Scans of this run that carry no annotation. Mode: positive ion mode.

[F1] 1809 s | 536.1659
strong (>30%): 149.0448 281.0511 299.0617 344.9762
medium (5-30%): 167.0554 221.0841 223.0634 225.0428 239.0946 326.9656 341.0180 359.0287 415.0363
weak (<5%): 147.0655 355.0704

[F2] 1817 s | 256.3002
strong (>30%): 238.1900 239.1374
medium (5-30%): 111.1297 129.1611 149.1412 170.1679 196.2033 197.0693 220.2524 221.2267 222.1781 228.2077 239.8000
weak (<5%): 154.1175 169.0770 177.1724 184.2098 192.1715 199.1601 200.1106 206.1694 213.0895

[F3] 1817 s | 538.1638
strong (>30%): 149.0450 281.0513 283.0485 299.0620 300.0627 301.0591 417.0350
medium (5-30%): 150.0437 151.0417 167.0554 221.0845 223.0648 239.0951 282.0515 343.0152 344.9759 346.9743 359.0284 360.0297 361.0264 415.0367 416.0375

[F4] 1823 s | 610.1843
strong (>30%): 355.0703
medium (5-30%): 149.0450 221.0844 239.0950 281.0514 285.0099 299.0620 400.9853 415.0370 418.9958
weak (<5%): 167.0555 225.0431 266.9987 311.2951 344.9764

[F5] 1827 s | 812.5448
strong (>30%): 207.9739 605.6786 627.7543 725.6456
medium (5-30%): 171.1317 255.2193 714.6919 727.6456 753.7004 794.5511 795.7203 812.5448
weak (<5%): 184.1782 227.2571 454.4334 627.1395 628.9760 645.9247 671.8260 752.8060 754.6873 780.6891

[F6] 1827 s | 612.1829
strong (>30%): 149.0448 221.0839 239.0945 285.0095 286.0096 287.0063 299.0617 301.0587 355.0698 356.0707 357.0670 402.9825
medium (5-30%): 151.0415 167.0552 222.0851 223.0803 241.0913 281.0508 283.0486 300.0625 346.9741 420.9922

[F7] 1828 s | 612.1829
strong (>30%): 355.0831 356.0864 357.0823
medium (5-30%): 373.0645 579.1899 594.5358 595.4941
weak (<5%): 221.0244 223.1078 281.0501 282.1633 283.1087 371.1295 372.1750 417.1357 554.3776 593.7529

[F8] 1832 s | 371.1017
strong (>30%): 285.0096 355.0698
medium (5-30%): 149.0445 266.9992 299.0631 342.3628
weak (<5%): 119.0595 123.1177 133.0860 217.1223 268.9782 273.2145 281.0517 310.3133 315.1587 339.0389 340.3537 352.3581 353.2908 353.3615

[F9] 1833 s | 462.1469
strong (>30%): 95.0855 106.8990 123.1171 133.0857 341.0172 359.0275
medium (5-30%): 92.0652 109.1011 111.9328 134.1455 281.8243 453.8520

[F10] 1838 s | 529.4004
strong (>30%): 511.4048 512.3755
medium (5-30%): 267.3308 283.1942 303.2312 371.3396 383.2086 397.4800 399.1459 409.4373 425.3693 441.4495 444.2164 455.4308 469.4325 470.3057 471.5092 473.4148 485.3020 493.4341 495.4575 520.9976

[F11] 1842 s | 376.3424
strong (>30%): 341.2510 358.3596 359.2959 360.1833
medium (5-30%): 136.9764 142.0896 151.1896 163.1969 169.1918 265.1504 271.2703 278.2798 288.2995 292.1308 293.3420 313.2921 316.3756 330.3569 332.2963 333.2177 357.7043
weak (<5%): 249.2115

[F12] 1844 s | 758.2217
strong (>30%): 149.0449 184.0734 299.0619 359.0287
medium (5-30%): 167.0556 221.0842 225.0429 239.0947 281.0512 285.0100 341.0180 344.9764 355.0698 415.0366
weak (<5%): 125.0000 227.1998 326.9641 429.0885

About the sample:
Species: Homo sapiens
Acquired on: LTQ Orbitrap Velos
Material: primary lung fibroblasts
Time: 48 h
Method: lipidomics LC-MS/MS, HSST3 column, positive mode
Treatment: mock infection (control)
Data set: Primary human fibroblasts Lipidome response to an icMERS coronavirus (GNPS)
